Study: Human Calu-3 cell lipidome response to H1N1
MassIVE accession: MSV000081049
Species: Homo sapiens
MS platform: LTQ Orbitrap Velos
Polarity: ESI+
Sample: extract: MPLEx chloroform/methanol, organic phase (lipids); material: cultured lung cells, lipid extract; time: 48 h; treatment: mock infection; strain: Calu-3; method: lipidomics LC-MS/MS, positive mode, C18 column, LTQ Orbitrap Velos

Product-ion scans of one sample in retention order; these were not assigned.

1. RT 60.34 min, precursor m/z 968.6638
950.7218   1.000
311.2892   0.779
806.9197   0.758
952.9553   0.619
645.6166   0.575
644.7742   0.564
881.5734   0.441
786.3442   0.429
961.5951   0.416
284.2151   0.402
951.5516   0.368
628.7386   0.366
627.2398   0.345
630.9044   0.325
331.9692   0.310
398.2942   0.300
685.2567   0.255
806.2371   0.253
493.3271   0.215
382.3959   0.158
776.7052   0.157
837.6343   0.150
262.2722   0.130

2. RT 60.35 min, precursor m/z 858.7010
184.0685   1.000
800.7404   0.697
799.6144   0.445
840.8280   0.349
841.6525   0.254
760.7372   0.247
713.6073   0.230
689.6730   0.196
830.9807   0.174
762.5414   0.158
844.8450   0.157
575.2896   0.137
734.2751   0.135
798.5630   0.123
546.1180   0.122
518.3129   0.103
594.6787   0.095
736.5563   0.091
492.3167   0.088
506.4440   0.067
619.8656   0.062
824.5963   0.059
700.1180   0.050
697.4918   0.049
530.3433   0.048
828.4060   0.047

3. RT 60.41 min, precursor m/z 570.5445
561.0427   1.000
551.2551   0.934
568.5197   0.769
248.0107   0.506
452.3747   0.412
234.0475   0.398
303.9185   0.297

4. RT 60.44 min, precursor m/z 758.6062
184.0937   1.000
656.4611   0.276
617.6042   0.263
699.5836   0.248
589.6146   0.113
740.6534   0.082
475.0674   0.072
635.6448   0.072

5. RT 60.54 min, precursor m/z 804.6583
761.6154   1.000
183.9960   0.240
619.6698   0.186
663.7035   0.175
786.7324   0.122
185.1089   0.117
420.4054   0.086
605.8040   0.082
186.1318   0.055
492.4593   0.051
670.8485   0.050
468.5356   0.048
706.7045   0.046
412.4515   0.043

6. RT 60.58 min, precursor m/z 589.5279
571.6804   1.000
573.3604   0.712
369.4265   0.646
468.7322   0.540
380.3079   0.532
473.7308   0.508
279.2664   0.469
505.4997   0.245
450.2368   0.239
229.2434   0.185
572.4915   0.180
177.8767   0.172
137.0401   0.164
497.7040   0.074

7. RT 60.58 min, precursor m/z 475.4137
419.4168   1.000
439.5111   0.053
205.0987   0.052
401.7287   0.044

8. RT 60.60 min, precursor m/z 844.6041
788.4468   1.000
732.3257   0.141
787.3914   0.102
785.5455   0.087
826.8123   0.067
731.4410   0.050

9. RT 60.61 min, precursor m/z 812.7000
753.7065   1.000
184.0859   0.133
803.4456   0.121
208.0006   0.070
627.8328   0.067
725.4821   0.054
650.8256   0.047

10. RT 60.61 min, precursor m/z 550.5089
184.0730   1.000
107.0491   0.056

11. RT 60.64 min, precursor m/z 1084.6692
1067.7455   1.000
520.0986   0.494
1075.2422   0.465
884.7367   0.413
692.7362   0.334
613.5818   0.316
370.4371   0.283
429.2086   0.265
698.7314   0.264
1050.1506   0.226
967.9458   0.214
1002.9164   0.199
1067.0302   0.150
703.1331   0.134
912.9386   0.094

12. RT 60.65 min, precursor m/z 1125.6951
1011.7069   1.000
955.6558   0.672
1067.8248   0.430
899.6516   0.276
1108.0238   0.093
1068.6962   0.065
1013.0468   0.061
1019.8137   0.048

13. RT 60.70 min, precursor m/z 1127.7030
1013.7126   1.000
957.6272   0.619
1012.6951   0.521
1069.8186   0.441
956.7572   0.354
1011.5219   0.335
1067.7587   0.262
901.5814   0.258
959.1854   0.166
774.6311   0.131
1109.4962   0.110
837.9781   0.107
836.6320   0.106
955.6772   0.106
724.6442   0.075
1125.9182   0.066
610.4677   0.065
647.4834   0.055
1118.3584   0.050
900.5634   0.048
566.5901   0.043

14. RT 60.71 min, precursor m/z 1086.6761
1069.7623   1.000
1077.7405   0.221
1068.0876   0.194
498.4842   0.165
606.4810   0.154
1013.6504   0.151
1068.9266   0.146
1058.8228   0.143
636.7263   0.142
550.4386   0.137
770.6863   0.134
822.5408   0.126
457.2801   0.122
1024.3912   0.114
493.3019   0.114
512.2004   0.112
774.1255   0.111
448.9930   0.108
824.6355   0.100
739.6957   0.080
1049.9852   0.080
388.0346   0.074
361.4448   0.063
331.0969   0.052

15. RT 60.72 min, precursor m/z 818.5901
633.6744   1.000
759.5970   0.344
184.0324   0.232
720.6707   0.116
434.3627   0.111
800.7034   0.078
184.9478   0.042

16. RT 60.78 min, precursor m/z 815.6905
184.0356   1.000
185.0095   0.242
797.7592   0.225
186.0717   0.044

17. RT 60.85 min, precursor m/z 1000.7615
390.0348   1.000
392.1995   0.981
264.2682   0.677
184.0739   0.637
292.3014   0.306
476.1537   0.243
753.4703   0.233
996.5290   0.233
483.8342   0.229
920.0427   0.229
521.0037   0.223
580.0891   0.214

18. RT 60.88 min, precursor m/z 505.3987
446.3517   1.000
486.2851   0.583
488.3730   0.579
392.4301   0.543
445.3048   0.242
487.3071   0.222

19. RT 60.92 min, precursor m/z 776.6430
183.9972   1.000
184.9963   0.276
185.9805   0.119

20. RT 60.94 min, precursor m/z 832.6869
183.9803   1.000
772.6370   0.606
775.3035   0.538
828.7313   0.433
474.4536   0.414
576.4985   0.347
541.6270   0.315
649.4070   0.292
773.7379   0.270
654.8694   0.234
414.4363   0.198
626.5844   0.174
814.0439   0.171
789.7075   0.160
745.7437   0.147
446.4495   0.133
709.5790   0.124
670.6940   0.100

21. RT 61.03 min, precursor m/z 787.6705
184.1434   1.000
769.8613   0.248
728.5421   0.212
461.4279   0.144
781.1132   0.124
503.4934   0.123
664.8007   0.122
756.3188   0.043

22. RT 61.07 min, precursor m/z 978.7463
960.7397   1.000
796.7472   0.581
627.6680   0.107
855.6375   0.104
697.6254   0.103
725.6663   0.100
638.6029   0.097
684.6585   0.080
374.1458   0.072
946.7063   0.072
918.9348   0.070
635.8254   0.064
574.5707   0.063
747.6898   0.061
877.0696   0.061
820.9733   0.056
837.9244   0.054
724.6014   0.051
634.5474   0.050
636.6874   0.049
862.6606   0.042
920.7184   0.042
520.5660   0.041

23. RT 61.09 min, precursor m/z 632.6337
614.6577   1.000
632.6385   0.896
264.2148   0.712
602.7038   0.167
282.2886   0.124
368.3824   0.076
265.2217   0.062
342.3611   0.043
247.2637   0.040

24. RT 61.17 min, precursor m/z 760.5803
184.0845   1.000
313.0305   0.077
567.5992   0.052
365.0282   0.051

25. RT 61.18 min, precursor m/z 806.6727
420.3886   1.000
626.7483   0.820
763.7460   0.611
788.7494   0.522
446.4712   0.358
747.6869   0.353
448.4865   0.325
644.8559   0.300
387.3753   0.258
492.5208   0.246
493.4540   0.234
777.2462   0.192
628.8297   0.134
464.4417   0.111
776.6273   0.108
361.4012   0.095
762.5798   0.082
708.7089   0.078
665.7180   0.077
392.3357   0.076
623.5972   0.075
591.7271   0.071
184.0554   0.071
682.8031   0.058
774.8431   0.056
415.5075   0.054
687.3596   0.052
566.6990   0.049

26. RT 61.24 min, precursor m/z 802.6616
184.0141   1.000
185.0973   0.210
759.7688   0.170
186.0161   0.066

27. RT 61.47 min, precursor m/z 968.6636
949.8536   1.000
950.6121   0.899
908.9454   0.408
951.7083   0.404
911.7446   0.378
749.6207   0.366
462.3493   0.346
959.1969   0.300
927.6779   0.274
362.8141   0.268
661.5870   0.260
852.8610   0.251
551.2297   0.198
488.1091   0.178
639.7567   0.168
663.0073   0.167
940.1381   0.163
882.3505   0.153
279.2755   0.148
961.5958   0.147
644.8958   0.143
532.4535   0.140
591.7869   0.134
495.4396   0.125
767.3954   0.122
457.1086   0.120
628.9598   0.114
850.5559   0.111

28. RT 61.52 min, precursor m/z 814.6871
184.0053   1.000
796.7784   0.238
184.9551   0.101
634.7345   0.060
755.6602   0.055
652.6906   0.044

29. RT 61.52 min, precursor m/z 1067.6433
955.5160   1.000
843.3914   0.856
899.4545   0.852
1011.5930   0.175
787.3317   0.147
265.0121   0.058
574.3555   0.055
362.9681   0.054
390.0303   0.053
413.1695   0.051
797.3159   0.050
200.1835   0.049
106.9118   0.048
375.0306   0.048
668.9943   0.046
110.9304   0.045
282.7901   0.043
226.7974   0.043
116.0025   0.040

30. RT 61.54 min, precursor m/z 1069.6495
845.3984   1.000
844.3976   0.619
789.3383   0.450
901.4594   0.424
788.3317   0.337
390.0302   0.200
900.4622   0.163
957.5385   0.158
733.2825   0.117
817.2557   0.081
503.8249   0.078
1040.7991   0.077
150.1429   0.073
1030.5541   0.072
829.8552   0.071
899.5423   0.071
633.2220   0.071
323.8373   0.071
581.2996   0.068
423.4642   0.067
194.0539   0.067
774.5687   0.066
203.2089   0.066
171.9969   0.066
245.8381   0.065
570.9947   0.062
423.5091   0.062
356.7010   0.057

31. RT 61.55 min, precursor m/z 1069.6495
1013.6990   1.000
1012.9261   0.193
957.6493   0.153
1014.5304   0.044

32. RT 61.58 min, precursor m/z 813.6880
633.7113   1.000
651.8275   0.522
632.7164   0.473
631.7388   0.334
650.7144   0.185
635.6426   0.155
649.8083   0.105
184.0123   0.082
621.7776   0.064
630.6956   0.053
619.6243   0.043
795.9087   0.041

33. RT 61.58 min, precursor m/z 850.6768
850.6744   1.000
184.0734   0.773
185.0770   0.037

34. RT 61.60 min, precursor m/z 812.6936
632.6799   1.000
650.6744   0.415
631.7377   0.306
649.6585   0.125
630.6953   0.116
634.6823   0.107
633.6497   0.050
620.6931   0.050

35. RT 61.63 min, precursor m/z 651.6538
633.8295   1.000
395.3605   0.287
631.7476   0.222
553.3265   0.206
632.9898   0.197
621.5175   0.143
428.4515   0.127
635.1768   0.110
387.3098   0.106
529.4182   0.106
545.5981   0.106
472.1671   0.105
355.2708   0.094
577.3053   0.089
528.4891   0.081
636.1965   0.079
327.1874   0.079

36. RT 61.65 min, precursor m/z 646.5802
628.6912   1.000
391.4621   0.497
616.7893   0.456
264.2761   0.328
306.1459   0.238
572.2845   0.181
616.1792   0.165
603.8087   0.164
337.3049   0.102
510.4768   0.096

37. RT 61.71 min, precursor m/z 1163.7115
659.5151   1.000
1145.7209   0.992
677.7928   0.820
1001.9478   0.723
1145.0958   0.531
797.0765   0.503
1081.8011   0.435
676.9109   0.384
881.3822   0.373
1037.5637   0.363
747.9526   0.314
808.3794   0.313
1118.2334   0.281
640.7531   0.273
1018.8322   0.260
388.9562   0.241
535.4440   0.240
455.1107   0.239
1139.1149   0.237
875.5730   0.233
1131.8289   0.233
847.7443   0.231
881.9860   0.220
1039.9220   0.213
921.5497   0.205
1105.8926   0.201
719.8801   0.189
1067.6669   0.185

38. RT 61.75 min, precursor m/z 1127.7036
522.5210   1.000
1039.6567   0.999
524.5588   0.924
1068.7799   0.843
618.6978   0.841
936.5421   0.786
1109.9327   0.785
1106.4032   0.767
894.7040   0.517
1041.8109   0.505
516.3025   0.435
521.4053   0.420
811.8434   0.416
1070.1198   0.392
806.8909   0.363
1067.6567   0.363
938.6071   0.358
1013.6676   0.351
613.1760   0.328
1033.5938   0.327
594.6365   0.234
895.6965   0.234
467.9818   0.225
827.9994   0.178
457.1251   0.178

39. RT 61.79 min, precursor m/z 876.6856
694.6637   1.000
184.0238   0.976
817.7363   0.918
693.6417   0.653
635.5636   0.347
637.5716   0.283
482.4512   0.217
858.5129   0.217
857.8955   0.201
594.4164   0.194
820.5159   0.191
788.6287   0.167
493.5803   0.164
692.7767   0.162
745.6377   0.146
709.5088   0.140
599.6296   0.125
348.1252   0.122
731.0294   0.121
753.5265   0.120
527.4608   0.116
818.6035   0.116
492.4193   0.114
777.7766   0.103
541.3699   0.101
342.3497   0.098
680.4349   0.098
774.6257   0.086

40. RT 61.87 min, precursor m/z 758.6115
184.1600   1.000
364.2994   0.360
294.2518   0.200
734.5920   0.141
392.4324   0.137
476.4314   0.128
474.2706   0.113
712.9810   0.107
756.8469   0.083
740.6422   0.083
699.7405   0.077
444.2255   0.076
517.5112   0.073
293.1783   0.059
521.3962   0.054
296.3704   0.054

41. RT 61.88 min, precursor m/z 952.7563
892.3506   1.000
894.9270   0.926
934.9800   0.714
934.1943   0.361
894.3173   0.347
546.6051   0.296
520.4869   0.268
810.7468   0.229
935.8917   0.219
490.4772   0.201
893.3402   0.193
383.2805   0.181
865.3859   0.180
836.6323   0.173
521.4875   0.162
829.6721   0.162
824.7799   0.161
719.4169   0.148
938.6028   0.145
465.3372   0.143
589.6262   0.142
483.4961   0.133
695.5967   0.120
770.6580   0.115
794.8003   0.114
467.4489   0.112
890.0042   0.112
853.7158   0.111

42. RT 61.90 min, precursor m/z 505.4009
321.2665   1.000
501.0592   0.928
417.3191   0.887
252.9637   0.699
216.1917   0.677
487.4940   0.622
469.5507   0.493
341.2986   0.413

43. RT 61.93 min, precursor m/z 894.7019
835.6777   1.000
834.6217   0.785
490.5073   0.677
709.5980   0.383
492.7517   0.315
687.7034   0.296
877.1711   0.246
836.7839   0.245
306.0132   0.189
876.3092   0.187
612.1790   0.187
207.9923   0.174
711.7482   0.166
656.5386   0.162
589.3661   0.156
807.9398   0.139
833.7870   0.132
796.8530   0.126
873.6077   0.123
741.9994   0.118
528.4235   0.116
858.5281   0.112
355.3952   0.103
539.3923   0.091
283.3520   0.085
768.7247   0.083
805.7600   0.083
773.4138   0.083

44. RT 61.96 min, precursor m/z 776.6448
184.0193   1.000
185.0321   0.243
186.0176   0.114

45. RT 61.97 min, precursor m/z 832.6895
184.1260   1.000
796.5314   0.722
791.6688   0.703
579.4522   0.687
728.8580   0.685
789.7827   0.665
734.5562   0.638
621.6487   0.582
774.8823   0.565
591.6675   0.497
408.4456   0.471
773.6523   0.464
567.8075   0.368
670.6953   0.314
815.1445   0.311
444.2726   0.267
605.8064   0.194
627.8191   0.170
817.8970   0.137
448.8294   0.119

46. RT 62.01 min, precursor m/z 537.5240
281.2370   1.000
225.1768   0.376
297.3254   0.317
263.2527   0.284
155.0891   0.207
169.2164   0.145
127.1203   0.132
239.2057   0.107
99.0766   0.089
183.2332   0.079
113.0949   0.074
257.2572   0.061
137.0774   0.042

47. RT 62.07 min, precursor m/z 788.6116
184.0413   1.000
732.3306   0.572
664.6521   0.295
769.8810   0.196
505.2282   0.181
484.3647   0.146
198.0468   0.109
560.4960   0.098
785.0249   0.085
534.4716   0.079

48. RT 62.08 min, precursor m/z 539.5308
282.3500   1.000
281.3305   0.954
225.2773   0.822
298.2704   0.384
113.1384   0.304
179.1376   0.278
226.2489   0.271
521.4874   0.236
297.1888   0.205
227.1693   0.184
211.2377   0.176
127.9428   0.169
258.2694   0.164
264.7744   0.147
170.1199   0.134
157.1325   0.108
227.8610   0.100
357.3804   0.088
114.0263   0.055
223.2570   0.045

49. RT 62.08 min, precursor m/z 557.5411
557.5474   1.000
548.6448   0.244
427.4178   0.167
539.5677   0.133
454.3811   0.095
203.0791   0.043

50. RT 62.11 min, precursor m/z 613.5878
345.1610   1.000
297.2798   0.909
356.2864   0.787
339.3022   0.777
357.2382   0.584
537.6912   0.492
595.6515   0.483
355.1559   0.460
542.5053   0.442
281.2578   0.416
163.1122   0.382

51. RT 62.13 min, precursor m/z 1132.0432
1113.9586   1.000
529.3961   0.656
381.0698   0.631
546.7283   0.578
1073.1658   0.536
715.8907   0.488
1117.9888   0.459
905.0076   0.452
461.0282   0.443
1096.4827   0.438
894.6605   0.394
1016.1160   0.383
935.9011   0.328
498.4174   0.320
850.1356   0.318
746.5897   0.295
420.2078   0.222
549.4507   0.211
429.7550   0.131
925.3975   0.114
